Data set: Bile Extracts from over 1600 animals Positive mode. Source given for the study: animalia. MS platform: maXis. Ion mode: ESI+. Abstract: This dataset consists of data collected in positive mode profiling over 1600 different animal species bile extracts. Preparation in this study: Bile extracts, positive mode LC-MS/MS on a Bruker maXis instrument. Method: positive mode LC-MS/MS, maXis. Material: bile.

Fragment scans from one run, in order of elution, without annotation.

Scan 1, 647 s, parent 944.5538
strong (>30%): 146.9807 625.5108 749.5059 808.5809 809.5861
medium (5-30%): 603.5377 604.5328 625.4175 626.5233 627.5206 750.5015 782.5590 810.5870 811.5880
weak (<5%): 465.2274 749.3306 751.4169 751.4624 751.5291 808.3605 809.4225 809.4725

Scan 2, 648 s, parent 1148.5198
strong (>30%): 184.0724 782.5623 808.5804 809.5853
medium (5-30%): 146.9778 599.4963 625.5160 723.4998 724.4944 749.4990 750.4584 760.5801 761.5451 761.5870 783.5531 784.5737 808.3607 810.4198 810.5681 876.5754 877.5565
weak (<5%): 750.5223

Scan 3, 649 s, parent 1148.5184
strong (>30%): 184.0733 782.5581 808.5765 809.5760
medium (5-30%): 146.9805 185.0733 599.4943 625.5087 626.5156 723.5003 749.4311 749.5104 750.5063 760.5877 783.5537 784.5799 808.4718 809.4919 810.5719 810.6136 811.5847 876.5608

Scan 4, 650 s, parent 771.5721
strong (>30%): 184.0724
medium (5-30%): 146.9797 185.0681 226.9530 723.4774 760.5773 761.5948
weak (<5%): 599.4877 711.4998 723.4220 724.5036

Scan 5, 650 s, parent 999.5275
strong (>30%): 782.5634 783.5673 808.5815
medium (5-30%): 146.9615 625.5205 749.5082 751.5148 783.4517 783.4906 784.5785 796.5552 808.4756 809.5836 810.5333 850.5517 851.5248 851.5634 866.5254 876.5269 876.5674 877.5624 918.5490

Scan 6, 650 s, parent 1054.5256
strong (>30%): 782.5651 783.5736
medium (5-30%): 723.4922 724.4890 782.4064 783.4620 784.5778 808.5842 850.5479 851.5624 918.5482
weak (<5%): 809.5887 850.4631 851.5076 852.5549

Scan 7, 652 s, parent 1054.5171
strong (>30%): 723.4938 782.5667 783.5699
medium (5-30%): 146.9810 599.5117 600.4940 724.4953 749.4939 782.4283 783.4766 784.5700 808.5825 809.5751 850.5603 851.5596
weak (<5%): 188.0088 599.4536 724.4244 725.4827 781.4393 783.4276 850.4569

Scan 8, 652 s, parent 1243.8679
strong (>30%): 782.5673 783.5665 808.5800 809.5932
medium (5-30%): 724.4770 724.5206 749.5157 782.3984 782.4504 784.5677 785.5621 808.4758 809.4857 810.5865 811.5705 834.5745 850.4769 850.5356 851.5687 876.5328 876.5925 877.5129

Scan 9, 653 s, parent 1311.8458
strong (>30%): 782.5728 783.5703 808.5834
medium (5-30%): 723.4750 749.4945 783.3646 784.5179 784.5647 808.4709 809.5137 809.5689 810.5875 832.5626 850.4656 850.5068 850.5585 851.5024 851.5822 876.5673 877.5665 878.6066 1112.4816

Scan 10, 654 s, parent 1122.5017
strong (>30%): 782.5677 783.5748
medium (5-30%): 146.9805 184.0755 599.4930 600.5141 723.4934 724.4924 782.3565 782.4317 784.5779 808.5646 809.5947 810.5729 850.5535 851.5447
weak (<5%): 146.9578 577.5089 725.5056 782.2783 783.4915 811.5607

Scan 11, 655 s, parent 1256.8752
strong (>30%): 782.5616 783.5702 808.5938 809.5957
medium (5-30%): 723.4616 723.4988 749.4781 782.3570 784.5782 808.4901 809.5049 810.5948 811.6180 850.4843 850.5490 851.5093 851.5672 876.4606 876.5836 877.5818 919.5505 920.5685

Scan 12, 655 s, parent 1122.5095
strong (>30%): 146.9820 782.5697 783.5690
medium (5-30%): 184.0662 599.5042 600.5125 723.4858 724.5088 749.4851 749.5253 780.5372 782.3953 782.4318 783.4822 784.5742 785.5844 808.5720 809.5818 810.5905 850.5601 851.5662
weak (<5%): 601.5286

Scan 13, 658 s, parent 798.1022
strong (>30%): 146.9825 184.0723 625.5153 723.4944 749.5082 782.5647 783.5710 796.5949
medium (5-30%): 164.9876 577.5055 599.4941 600.5111 603.5345 613.4990 626.5215 723.4332 724.5090 737.5066 750.5172 751.5125 784.5765 786.6017

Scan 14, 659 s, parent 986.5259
strong (>30%): 782.5650 783.5712
medium (5-30%): 146.9819 577.5162 599.4949 600.4961 723.4888 724.4957 784.5784 850.5604
weak (<5%): 184.0764 725.4689 783.4666 784.5103 785.5630 808.5541

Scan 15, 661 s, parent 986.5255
strong (>30%): 723.4952 782.5689 783.5734
medium (5-30%): 146.9811 577.5128 599.5001 600.4991 724.5024 784.5612 850.5456
weak (<5%): 599.4324 783.4205 808.5792 809.6046 851.5273

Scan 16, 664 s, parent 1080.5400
strong (>30%): 808.5812 809.5889
medium (5-30%): 749.5167 782.5595 783.5724 809.4354 810.5160 810.5952 876.5255 876.5739 877.5696 945.5616
weak (<5%): 388.2007 782.4647 808.3888 808.4518 811.5797 850.5385 878.5547 944.5540 944.5887 1080.5300

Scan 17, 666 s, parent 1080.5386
strong (>30%): 808.5848 809.5858
medium (5-30%): 146.9824 625.4921 625.5294 749.5081 750.5178 782.5760 783.5702 808.3548 808.4017 810.5879 811.6009 876.5759
weak (<5%): 723.4852 724.4802 749.4277 751.5222 782.5209 783.5217 808.3145 877.5676

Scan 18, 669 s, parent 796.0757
strong (>30%): 146.9816 184.0714 599.5014 723.4921 749.5037 782.5682 783.5680
medium (5-30%): 577.5244 600.4598 600.5091 603.5391 613.5110 625.5043 626.5231 724.4838 737.5117 738.5092 749.4208 750.5085 784.5748 786.5959 794.5641

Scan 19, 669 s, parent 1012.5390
strong (>30%): 808.5807 809.5867
medium (5-30%): 146.9804 625.5054 626.5029 723.4915 749.5074 750.4568 750.5025 782.5655 810.5836 876.5731
weak (<5%): 430.9120 603.5238 626.4578 751.5078 782.4851 783.5953 808.4105 809.4293

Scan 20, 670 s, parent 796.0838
strong (>30%): 146.9814 184.0732 723.4956 749.5115 782.5696 783.5698
medium (5-30%): 577.5021 591.5402 599.5063 600.5092 603.5391 613.5154 625.5153 626.5207 724.4924 725.5109 737.5159 738.5074 750.5171 784.5610 786.5962 794.5774

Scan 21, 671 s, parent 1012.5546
strong (>30%): 749.5176 808.5845 809.5903
medium (5-30%): 146.9817 603.5561 604.5475 625.5209 626.5283 750.5231 782.5704 783.5791 809.4822 810.5510 810.5928 876.5656
weak (<5%): 751.4898 809.4432 877.5597

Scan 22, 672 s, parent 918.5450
strong (>30%): 146.9821 723.4986 782.5703 783.5791
medium (5-30%): 577.5189 599.5057 600.5012 724.5024 784.5826
weak (<5%): 164.9922 578.5245

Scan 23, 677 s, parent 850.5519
strong (>30%): 146.9810 599.4980 723.4890 782.5650 783.5698
medium (5-30%): 164.9891 577.5142 578.5227 600.5047 724.4847 725.5027 784.5721
weak (<5%): 147.9870 265.2484 467.2462 601.5098 724.3890 782.3923 783.4424

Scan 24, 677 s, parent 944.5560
strong (>30%): 146.9828 625.5170 749.5068 808.5787 809.5787
medium (5-30%): 164.9861 603.5338 604.5331 626.5192 627.5129 750.5122 751.5222 808.4240 810.5839 811.5958
weak (<5%): 147.9855 782.5419 782.5761 783.5963 808.3406 809.4410 810.5031

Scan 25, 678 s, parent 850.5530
strong (>30%): 146.9817 599.4961 723.4916 782.5656 783.5671
medium (5-30%): 577.5167 578.5124 600.5037 724.4907 725.5049 784.5753
weak (<5%): 164.9919 467.2491 601.5068 782.4050

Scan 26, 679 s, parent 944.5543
strong (>30%): 146.9820 749.5077 808.5796 809.5812
medium (5-30%): 603.5287 604.5272 625.5090 626.5139 750.5047 782.5706 810.5952
weak (<5%): 749.3937 751.5147 808.3652 810.5031

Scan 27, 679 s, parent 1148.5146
strong (>30%): 184.0726 782.5659 808.5765 809.5895
medium (5-30%): 146.9819 577.4985 625.5267 749.4977 750.4734 750.5015 760.5453 760.5913 761.5978 783.5626 808.2775 808.3749 809.4626 810.5925 876.4615 876.5225 876.5860 893.5720

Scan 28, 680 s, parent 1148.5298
strong (>30%): 184.0727 782.5647 808.5853 809.5937
medium (5-30%): 146.9816 625.5084 723.4891 724.4981 749.5122 750.5123 760.5729 761.5657 783.4141 783.5496 784.3079 784.5682 808.4119 809.3688 810.6029 876.5707 877.5099 877.5947

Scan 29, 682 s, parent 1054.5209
strong (>30%): 782.5679 783.5692
medium (5-30%): 146.9797 577.4770 599.4984 723.4861 724.4967 782.4064 783.4468 784.5730 808.5823 850.5436
weak (<5%): 577.5212 600.5079 725.4546 725.5138 780.5612 783.3636 809.5645 851.5393

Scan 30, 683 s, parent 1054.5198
strong (>30%): 782.5661 783.5645
medium (5-30%): 723.4919 784.5812 808.5864 850.5461 851.5585 852.5591 918.5355
weak (<5%): 723.4449 724.4946 780.5502 782.3499 782.4239 785.5306 809.5646 919.5107 919.5537

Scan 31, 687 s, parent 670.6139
strong (>30%): 670.6125
medium (5-30%): 226.9538
weak (<5%): 162.0305 184.0795 274.2656 312.3040 349.2036

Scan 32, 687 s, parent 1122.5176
strong (>30%): 782.5732 783.5760
medium (5-30%): 146.9908 599.4616 599.4917 723.4769 724.4877 749.5018 784.5788 808.5723 809.5726 809.6086 850.5580 851.5753
weak (<5%): 184.0710 625.5074 723.3981 724.4273 725.5052 782.3863 784.5044 852.5806

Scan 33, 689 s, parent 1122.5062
strong (>30%): 782.5746 783.5693
medium (5-30%): 146.9834 599.5237 723.4965 724.4946 782.4466 783.5090 784.5604 785.5681 808.5042 808.5815 809.5904 850.5483 851.5551
weak (<5%): 599.4506 600.5205 625.5209 749.5324 782.3772 850.4755 918.5841

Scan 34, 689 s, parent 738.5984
strong (>30%): 670.6132 671.6122
medium (5-30%): 184.0794 185.0785 226.9590 433.2311 670.4697 670.5191 672.6041
weak (<5%): 535.4401 671.5034

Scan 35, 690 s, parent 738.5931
strong (>30%): 670.6071 671.6078
medium (5-30%): 670.4658 671.4562 671.5000 672.6297 735.4878
weak (<5%): 184.0784

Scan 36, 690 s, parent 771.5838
strong (>30%): 184.0718
medium (5-30%): 146.9834 185.0766 226.9535 362.9295 723.4793 760.5908
weak (<5%): 599.5090 724.4977 760.5330 761.5873 768.5455

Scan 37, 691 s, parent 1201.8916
strong (>30%): 782.5739 808.5820 809.5825
medium (5-30%): 146.9712 723.5063 749.5098 750.4710 750.5200 783.5113 783.5620 784.5822 796.5792 797.5759 808.4221 808.4780 809.5182 810.5656 811.5611 850.5375 851.5817
weak (<5%): 810.5203 974.4056

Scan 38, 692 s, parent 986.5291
strong (>30%): 723.4927 782.5649 783.5643
medium (5-30%): 146.9806 577.5167 599.4993 600.5005 724.5019 725.4874 783.4626 784.5733 850.5568
weak (<5%): 723.3354 784.4597 785.5734 808.5852 809.5572 850.5018 851.5709

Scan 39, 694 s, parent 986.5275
strong (>30%): 782.5667 783.5687
medium (5-30%): 146.9814 226.9485 577.5180 599.5002 600.4977 723.4924 724.4873 782.4047 784.5611
weak (<5%): 184.0719 578.5163 780.5283 850.5609

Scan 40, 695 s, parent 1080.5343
strong (>30%): 808.5831 809.5894
medium (5-30%): 146.9839 226.9499 625.4540 625.5148 626.5180 749.5081 750.5074 751.5131 782.5618 783.5635 808.4111 810.5980 876.5776
weak (<5%): 184.0688 723.4875 724.5184 749.4146 810.4893 810.5334 811.5510

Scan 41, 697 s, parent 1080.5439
strong (>30%): 808.5834 809.5922
medium (5-30%): 146.9820 226.9523 625.4832 625.5172 626.5068 626.5352 749.5206 750.5222 751.5035 782.5493 783.5464 808.3686 808.4370 809.5139 810.5913 876.5633
weak (<5%): 723.4944 724.4636 876.5054 877.5846

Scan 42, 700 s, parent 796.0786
strong (>30%): 146.9827 184.0748 749.5140 782.5714 783.5773
medium (5-30%): 577.5092 591.5404 599.5016 600.4966 603.5432 613.5196 625.5192 626.5269 723.4899 724.4951 735.4996 737.5114 750.4691 750.5229 784.5765 786.5806 787.6084

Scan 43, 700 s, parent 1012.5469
strong (>30%): 808.5812 809.5779
medium (5-30%): 146.9828 226.9536 603.5376 625.5214 626.5194 749.5114 750.5182 782.5558 808.4608 810.5944 876.5612
weak (<5%): 724.4892 750.4067 751.5054 783.5692 784.5278 811.6231

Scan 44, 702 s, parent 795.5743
strong (>30%): 146.9820 184.0725 749.5115 782.5634 783.5670
medium (5-30%): 577.5138 591.5252 599.4897 613.5139 614.5202 625.5125 626.5184 723.4232 723.4918 724.4897 725.5024 737.5078 738.5133 750.5063 751.5245 783.4803 786.6082

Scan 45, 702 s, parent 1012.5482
strong (>30%): 146.9816 808.5834 809.5845
medium (5-30%): 226.9517 603.5240 625.5060 626.5213 749.5066 750.5214 782.5884 810.5853 876.5795
weak (<5%): 158.9646 627.5362 723.4838 749.3785 750.4514 751.4970 783.5692 810.5308 876.5225

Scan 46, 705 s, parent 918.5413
strong (>30%): 146.9815 599.4991 723.4923 782.5657 783.5713
medium (5-30%): 577.5097 578.5237 600.5025 724.4825 725.4967 784.5697
weak (<5%): 164.9907 782.3678 785.5754

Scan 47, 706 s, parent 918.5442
strong (>30%): 146.9816 599.5010 723.4943 782.5671 783.5704
medium (5-30%): 577.5235 578.5187 600.5098 724.4929 725.4988 782.4421 784.5682
weak (<5%): 467.2527 601.5155 783.4252 785.5680

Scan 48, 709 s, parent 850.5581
strong (>30%): 146.9816 599.4999 723.5004 782.5692 783.5734
medium (5-30%): 164.9929 577.5139 578.5211 600.5055 724.4938 784.5766
weak (<5%): 467.2567 599.3852 601.5116 725.5034

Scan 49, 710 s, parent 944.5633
strong (>30%): 146.9817 625.5125 749.5089 808.5862 809.5832
medium (5-30%): 226.9478 603.5281 626.5215 627.5176 750.5164 782.5719 810.5955
weak (<5%): 164.9899 604.5157 625.4096 749.4063 751.5323 808.3804 809.4144

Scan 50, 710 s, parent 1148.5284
strong (>30%): 808.5828 809.5842 876.5804
medium (5-30%): 184.0736 294.9346 723.4999 724.4854 760.5782 782.5749 783.5706 784.5840 810.5931 850.5756 876.5184 877.4559 877.5747 944.5715 1148.5411
weak (<5%): 750.5213 760.4628 878.5831 944.5174

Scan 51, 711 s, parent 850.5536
strong (>30%): 146.9824 599.5032 723.4921 782.5663 783.5706
medium (5-30%): 164.9941 577.5203 578.5222 600.5057 724.4904 725.4987 784.5767
weak (<5%): 265.2555 467.2510 601.5103 782.3977

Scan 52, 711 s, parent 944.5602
strong (>30%): 146.9826 625.5194 749.5053 808.5844 809.5920
medium (5-30%): 603.5381 604.5370 626.5173 627.5082 749.4076 750.5092 808.4269 810.5953
weak (<5%): 164.9931 226.9543 362.9239 465.2475 625.3976 751.5234

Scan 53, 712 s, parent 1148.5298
strong (>30%): 184.0714 782.5722 808.5873 809.5908
medium (5-30%): 146.9826 184.0407 226.9560 599.5009 626.5300 723.4722 724.4946 749.5010 749.5524 750.5046 760.5918 761.5880 783.5799 810.5026 810.5903 876.5442 876.5923 877.5651

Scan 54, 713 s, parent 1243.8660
strong (>30%): 782.5731 783.5647 808.5842 809.5898
medium (5-30%): 226.9411 723.4980 724.4874 749.5092 775.5005 780.5822 783.3786 783.5070 784.5770 808.4630 809.5294 810.5989 850.5460 851.5531 852.5446 876.5491 877.5732 919.5380

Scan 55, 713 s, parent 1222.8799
strong (>30%): 782.5657 808.5876 809.5864
medium (5-30%): 625.5256 723.5048 724.4636 749.4455 749.4920 750.5145 783.2825 783.3625 783.5742 784.5782 810.5750 834.5933 850.5132 850.5742 851.5750 876.5745 877.5850 918.5505

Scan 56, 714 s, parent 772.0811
strong (>30%): 184.0737
medium (5-30%): 146.9837 185.0778 226.9527 362.9246 760.5859 770.5675
weak (<5%): 298.0051 430.9198 587.5088 599.5042 600.5175 711.4924 761.5532

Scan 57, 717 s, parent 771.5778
strong (>30%): 184.0748
medium (5-30%): 146.9803 226.9522 362.9174 723.5013 760.5827
weak (<5%): 185.0842 599.5032 711.5010 724.4828

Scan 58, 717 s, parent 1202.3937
strong (>30%): 782.5717 808.5805 809.5906
medium (5-30%): 603.5517 724.5170 749.4908 750.4743 750.5195 754.8675 783.5135 783.5667 784.5095 784.5891 785.5903 797.5440 808.3839 809.3229 810.5630 810.6117 832.5631 834.5849 850.5571

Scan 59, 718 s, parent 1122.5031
strong (>30%): 782.5754 783.5681
medium (5-30%): 146.9633 146.9843 599.4918 723.5004 724.4637 782.4252 783.4860 784.5273 784.5888 808.5259 808.5864 809.5934 810.6075 850.5601 851.5635
weak (<5%): 577.5099 723.4003 724.5208 783.3914 785.5778

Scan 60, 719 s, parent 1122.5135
strong (>30%): 782.5699 783.5698 850.5586
medium (5-30%): 226.9519 723.5057 782.4966 783.4404 784.5696 808.5692 808.6139 809.5910 850.3714 851.4974 851.5618 852.5209 852.5671
weak (<5%): 723.4633 780.5767 782.3566 784.5084 851.3226 1054.5120
